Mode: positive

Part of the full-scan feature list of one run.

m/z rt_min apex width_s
678.694 17.10 2.7e1 5
549.504 17.10 2.0e1 8
510.507 17.10 1.8e1 5
570.458 17.10 1.7e1 7
583.487 17.10 9.1e0 5
529.444 17.10 8.1e0 5
638.649 17.11 3.4e1 5
616.593 17.11 3.4e1 3
265.965 17.11 2.8e1 5
540.544 17.11 2.7e1 5
607.602 17.11 2.7e1 6
687.469 17.11 2.6e1 5
649.642 17.11 1.8e1 4
550.529 17.12 3.2e1 5
646.636 17.12 2.6e1 6
554.557 17.12 3.5e1 4
594.592 17.12 3.5e1 3
618.600 17.12 3.5e1 6
630.600 17.12 2.7e1 4
556.584 17.12 1.6e1 3
743.501 17.12 1.3e1 3
562.542 17.13 3.4e1 3
652.669 17.13 3.2e1 4
524.518 17.13 2.8e1 8
226.958 17.13 2.1e1 6
672.646 17.13 2.1e1 11
747.531 17.13 2.0e1 6
526.425 17.13 1.3e1 5
147.933 17.13 9.1e0 5
139.993 17.13 5.1e0 4
443.338 17.14 3.4e1 10
624.650 17.14 2.9e1 5
534.498 17.14 2.4e1 4
736.549 17.14 1.7e1 4
513.513 17.14 9.1e0 4
173.079 17.14 7.8e0 3
565.550 17.15 2.1e1 5
573.509 17.15 1.5e1 5
149.033 17.15 8.1e0 5
552.549 17.16 3.4e1 4
